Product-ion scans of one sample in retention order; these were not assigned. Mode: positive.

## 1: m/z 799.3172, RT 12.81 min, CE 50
564.6489 100
600.2996 96

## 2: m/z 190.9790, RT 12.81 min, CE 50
78.1580 97
80.6972 100

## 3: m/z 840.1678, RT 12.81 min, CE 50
110.0714 100
124.4189 53

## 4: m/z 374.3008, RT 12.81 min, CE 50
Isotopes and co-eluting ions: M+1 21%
50.3264 91
51.1444 86
57.5428 91
105.2155 87
114.7378 94
118.3469 89
353.8119 100

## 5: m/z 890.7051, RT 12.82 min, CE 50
547.4827 56
767.4429 66
888.1904 100

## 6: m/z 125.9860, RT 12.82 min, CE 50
58.6067 34
81.4513 33
83.5158 30
84.9598 32
101.5370 36
108.0446 100

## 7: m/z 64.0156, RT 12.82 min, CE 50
40.6061 76
41.7743 100
42.9521 73
44.3783 77
47.2259 86
47.4949 72
48.7766 81
49.5024 83
50.6582 81
51.7799 76
52.3380 76
52.7337 78
52.9725 96
54.8073 80

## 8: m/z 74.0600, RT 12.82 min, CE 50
46.0651 100
74.0601 5

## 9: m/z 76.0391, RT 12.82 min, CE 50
54.2297 100

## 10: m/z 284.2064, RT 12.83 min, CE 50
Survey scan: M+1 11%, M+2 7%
54.4519 80
58.9347 88
91.0163 81
142.7218 90
148.3660 89
193.2511 100

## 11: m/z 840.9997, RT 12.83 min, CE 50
480.4696 83
654.3498 100

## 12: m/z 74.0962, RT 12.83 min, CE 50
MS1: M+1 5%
46.0650 10
74.0964 100

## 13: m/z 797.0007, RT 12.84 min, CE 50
1098.6174 100
2257.5083 79
3015.2568 84

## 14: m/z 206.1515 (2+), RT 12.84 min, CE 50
58.0652 58
63.0129 31
68.1171 30
69.2836 28
70.0653 36
84.0806 39
128.3192 29
133.8578 27
153.9660 32
162.7040 34
163.0156 27
206.1521 100
340.1384 32

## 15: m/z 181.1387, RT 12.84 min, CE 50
46.4558 24
48.4035 19
58.5480 21
67.1865 21
74.0786 100
77.6571 21
121.0873 30

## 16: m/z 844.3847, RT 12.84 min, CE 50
412.5392 71
417.0805 78
430.1753 71
433.0238 81
500.2757 70
505.9650 90
535.7272 68
535.8231 100
633.5901 73
648.3929 68
653.4808 73
686.3641 84
703.1146 72
835.0419 80

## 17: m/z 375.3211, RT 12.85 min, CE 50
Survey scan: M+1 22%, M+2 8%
52.8001 55
61.3281 59
75.5277 57
77.1437 53
77.3468 60
80.6845 63
90.4583 60
115.0103 61
118.7109 50
228.4286 100
323.3493 53

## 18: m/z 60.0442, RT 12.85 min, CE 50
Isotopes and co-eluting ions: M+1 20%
43.0177 34
60.0443 100

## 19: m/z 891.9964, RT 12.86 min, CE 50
110.0710 100
120.0813 19
129.1019 30
175.0005 16

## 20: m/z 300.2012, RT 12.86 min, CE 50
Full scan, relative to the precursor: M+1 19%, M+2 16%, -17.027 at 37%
55.0300 86
59.0901 89
109.0751 93
233.0690 100

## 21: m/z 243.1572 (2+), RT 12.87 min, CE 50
61.6273 57
64.0932 56
81.8689 56
84.0443 100
95.2103 59
163.6005 61
238.6379 60
252.9073 56

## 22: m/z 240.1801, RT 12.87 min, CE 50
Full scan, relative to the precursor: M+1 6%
55.1025 100
57.6409 83
63.4744 88
67.3329 95
86.3146 93
101.4761 94
112.4523 88
118.5973 94

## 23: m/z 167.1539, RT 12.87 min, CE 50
84.9595 100
167.1543 49

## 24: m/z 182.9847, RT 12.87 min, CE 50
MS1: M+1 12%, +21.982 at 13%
59.8301 80
63.1648 75
74.7451 79
74.7551 69
113.9029 100
113.9635 89
134.3083 88
176.8593 93

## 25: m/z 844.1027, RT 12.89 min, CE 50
110.0712 100
120.0811 16
129.1022 32
133.7773 15
138.3038 14
228.4292 20

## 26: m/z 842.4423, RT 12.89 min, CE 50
110.0710 100
120.0802 25
129.1023 27
129.9151 21

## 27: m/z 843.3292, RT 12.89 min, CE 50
110.0711 100
132.2304 18
165.7551 15
196.0539 17
365.8079 15

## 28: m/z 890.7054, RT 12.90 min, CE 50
553.3010 100
586.4316 78
586.5596 91
633.3066 81
655.3596 99

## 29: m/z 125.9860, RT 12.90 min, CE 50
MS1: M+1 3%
45.8056 25
50.6988 26
54.8272 25
60.1863 24
65.6361 24
108.0445 100

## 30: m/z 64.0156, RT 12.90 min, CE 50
44.8499 100

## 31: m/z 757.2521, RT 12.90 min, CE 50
693.8870 100
710.3156 91

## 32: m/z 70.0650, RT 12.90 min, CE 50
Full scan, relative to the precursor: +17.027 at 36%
70.0650 100

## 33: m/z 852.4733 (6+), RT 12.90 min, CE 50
391.3281 62
450.3330 67
493.8658 69
725.8334 67
732.8284 68
2174.6177 78
3641.2312 82
3852.9094 100

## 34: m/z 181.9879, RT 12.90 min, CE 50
80.0316 62
139.1227 100
151.9349 60

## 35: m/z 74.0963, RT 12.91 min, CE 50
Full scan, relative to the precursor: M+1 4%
46.0651 11
74.0964 100

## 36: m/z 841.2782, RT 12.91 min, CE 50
840.5586 82
965.1530 79
1054.6025 94
1244.8887 77
1935.7213 86
2540.3359 100

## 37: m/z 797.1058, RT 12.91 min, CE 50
676.3402 100

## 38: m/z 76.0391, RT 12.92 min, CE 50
46.8671 78
53.0474 87
57.2661 86
76.0392 100

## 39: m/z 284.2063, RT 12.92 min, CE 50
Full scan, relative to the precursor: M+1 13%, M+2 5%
76.1161 100
92.1672 88
92.2143 83
128.3076 90
131.9535 89
194.7585 85
265.8635 90

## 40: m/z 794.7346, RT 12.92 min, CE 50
83.9926 88
228.7717 100
280.2475 92
421.7198 100
426.7446 92

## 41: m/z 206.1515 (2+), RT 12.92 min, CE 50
58.0652 46
63.4350 21
73.2630 29
79.7186 21
151.9217 23
206.1522 100
219.6013 24
223.3966 26
264.4841 22

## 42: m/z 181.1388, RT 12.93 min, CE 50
61.0591 39
73.0330 11
74.0785 100
79.0540 11
95.1018 14
113.9539 15
121.0872 24
159.1840 11
172.8361 12
181.1393 25

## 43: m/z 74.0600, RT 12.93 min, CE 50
46.0650 100
74.0603 8

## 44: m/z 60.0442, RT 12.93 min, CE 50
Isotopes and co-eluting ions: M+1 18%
42.0339 2
43.0178 36
60.0443 100

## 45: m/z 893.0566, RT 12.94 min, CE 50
451.2838 100

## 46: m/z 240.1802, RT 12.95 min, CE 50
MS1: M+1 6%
59.4807 85
85.1303 86
94.5348 99
108.8257 87
112.5181 83
119.8114 86
133.9236 100

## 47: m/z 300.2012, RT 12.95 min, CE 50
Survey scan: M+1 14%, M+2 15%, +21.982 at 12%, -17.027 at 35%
63.2237 84
140.9029 100
140.9821 88
158.6692 94
185.7514 99

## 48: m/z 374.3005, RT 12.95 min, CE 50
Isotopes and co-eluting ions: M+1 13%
58.7369 96
72.6247 100
83.5643 88
90.7886 78
103.0030 96
146.1323 92
166.5809 83
180.0935 89

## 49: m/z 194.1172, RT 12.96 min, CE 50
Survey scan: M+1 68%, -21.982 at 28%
58.0652 31
107.0493 25
135.0437 100
194.1175 57

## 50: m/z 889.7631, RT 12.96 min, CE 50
110.0713 100
129.1019 34
218.9748 34
245.1652 32
381.7180 30

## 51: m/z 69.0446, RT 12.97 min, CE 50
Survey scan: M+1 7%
53.8224 14
66.8277 15
69.0448 100

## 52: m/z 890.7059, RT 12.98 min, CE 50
654.3636 79
767.4485 100
820.4782 90

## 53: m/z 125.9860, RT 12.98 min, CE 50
68.9157 23
108.0446 100

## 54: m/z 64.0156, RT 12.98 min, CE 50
41.2177 78
42.4635 100
43.4176 93
46.6161 94
48.3954 94
49.0046 98

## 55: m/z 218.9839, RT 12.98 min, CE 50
80.2069 88
84.7434 88
216.0512 100

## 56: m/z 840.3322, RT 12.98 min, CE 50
110.0715 100
120.0815 32
681.5189 30
764.3643 30

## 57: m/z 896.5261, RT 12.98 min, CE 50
676.0698 74
694.8931 75
885.3616 100

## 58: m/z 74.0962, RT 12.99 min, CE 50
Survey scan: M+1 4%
46.0651 10
74.0964 100

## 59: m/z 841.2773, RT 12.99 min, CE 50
425.2259 69
654.3545 100
660.5889 82
701.3774 73
767.4467 91

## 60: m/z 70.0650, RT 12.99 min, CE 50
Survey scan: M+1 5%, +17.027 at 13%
70.0651 100

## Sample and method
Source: Homo sapiens (uninfected)
Instrument: Thermo Orbitrap Exploris 240
Sample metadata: health: uninfected; time: 12 h; treatment: vehicle (DMSO); material: red blood cells; chromatography: HILIC; Atlantis Premier BEH Z-HILIC (100 x 2.1mm, 1.7um)
Title: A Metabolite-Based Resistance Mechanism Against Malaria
